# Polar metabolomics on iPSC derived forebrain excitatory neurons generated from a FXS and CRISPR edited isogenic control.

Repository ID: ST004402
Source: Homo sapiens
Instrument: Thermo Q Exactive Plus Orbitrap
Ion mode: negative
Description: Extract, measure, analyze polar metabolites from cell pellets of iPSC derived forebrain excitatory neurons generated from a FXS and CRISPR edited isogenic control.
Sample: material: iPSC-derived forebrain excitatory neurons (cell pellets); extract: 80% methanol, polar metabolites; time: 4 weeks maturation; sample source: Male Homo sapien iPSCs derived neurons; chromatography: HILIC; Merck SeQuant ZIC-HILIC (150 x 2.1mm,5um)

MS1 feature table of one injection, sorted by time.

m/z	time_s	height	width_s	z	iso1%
93.044	774	4.7e4	10	-	-
227.094	774	4.1e4	10	-	-
280.096	774	3.5e4	4	-	-
188.082	774	3.4e4	30	-	-
225.089	776	1.5e5	17	-	-
243.100	776	9.0e4	17	-	-
148.062	776	9.0e4	22	-	-
192.077	776	4.9e4	22	-	-
163.050	776	4.8e4	25	-	-
112.050	776	4.4e4	36	-	-
141.066	776	4.0e4	29	-	-
194.056	776	3.9e4	10	-	-
240.100	776	3.8e4	4	-	-
294.868	776	3.1e4	30	-	-
160.892	777	3.9e4	19	-	-
151.039	777	3.3e4	7	-	-
278.891	777	3.3e4	25	-	-
217.073	779	9.4e4	32	-	-
137.054	779	5.9e4	22	-	-
126.030	779	5.6e4	13	-	-
220.899	779	5.5e4	10	-	-
122.054	779	4.9e4	30	-	-
114.935	779	4.7e4	20	-	-
106.036	779	4.3e4	12	-	-
72.992	779	4.2e4	35	-	-
95.060	779	4.2e4	25	-	-
180.957	779	4.0e4	25	-	-
216.916	779	3.8e4	9	-	-
103.039	779	3.7e4	22	-	-
178.061	780	1.5e5	28	-	-
165.077	780	1.1e5	22	-	-
237.089	780	9.4e4	17	-	-
123.030	780	9.1e4	20	-	-
244.084	780	7.6e4	9	-	-
172.070	780	6.9e4	30	-	-
153.030	780	6.1e4	44	-	-
153.066	780	4.8e4	35	-	-
187.098	780	4.6e4	30	-	-
92.013	780	4.2e4	16	-	-
226.109	780	4.1e4	6	-	-
131.060	780	3.8e4	9	-	-
189.089	780	3.7e4	7	-	-
216.934	780	3.6e4	10	-	-
253.121	780	3.5e4	9	-	-
209.067	780	3.4e4	6	-	-
132.031	780	3.3e4	9	-	-
283.131	780	3.1e4	4	-	-
117.020	783	1.8e5	9	-	-
100.003	783	7.0e4	46	-	-
187.073	783	6.0e4	20	-	-
197.083	783	5.6e4	32	-	-
217.084	783	4.4e4	20	-	-
107.933	783	4.0e4	15	-	-
156.040	783	3.2e4	10	-	-
225.078	783	3.1e4	4	-	-
212.057	784	7.3e4	48	-	-
119.035	784	6.8e4	22	-	-
227.068	784	5.1e4	16	-	-
227.105	784	4.9e4	15	-	-
181.051	784	4.8e4	36	-	-
234.099	784	4.7e4	8	-	-
195.067	784	4.3e4	28	-	-
176.065	784	4.0e4	19	-	-
117.927	787	2.1e5	30	-	-
131.060	787	3.5e4	32	-	-
278.116	789	3.3e4	23	-	-
200.173	790	3.5e4	17	-	-
76.003	792	6.3e4	12	-	-
117.020	793	1.5e5	6	-	-
219.088	793	8.3e4	14	-	-
149.035	793	8.3e4	48	-	-
207.088	793	6.9e4	12	-	-
146.046	793	6.3e4	17	-	-
158.054	793	5.8e4	62	-	-
197.082	793	5.8e4	20	-	-
108.032	793	5.5e4	25	-	-
215.057	793	5.1e4	30	-	-
160.070	793	4.6e4	25	-	-
192.077	793	4.4e4	13	-	-
182.056	793	4.2e4	10	-	-
92.032	793	4.2e4	7	-	-
281.116	793	4.0e4	6	-	-
137.054	793	3.8e4	7	-	-
211.062	793	3.8e4	6	-	-
270.111	793	3.4e4	6	-	-
189.089	793	3.4e4	7	-	-
139.014	793	3.3e4	9	-	-
199.098	793	3.2e4	7	-	-
194.056	793	3.2e4	7	-	-
96.044	793	3.1e4	10	-	-
105.935	795	7.8e4	113	-	-
195.085	795	7.2e4	22	-	-
158.081	795	4.7e4	81	-	-
293.063	795	8.1e4	20	-	-
125.899	796	4.1e4	9	-	-
128.071	796	3.1e4	17	-	-
315.046	799	3.9e4	19	-	-
156.077	799	3.6e4	9	-	-
154.946	800	6.7e4	41	-	-
235.079	800	3.5e4	17	-	-
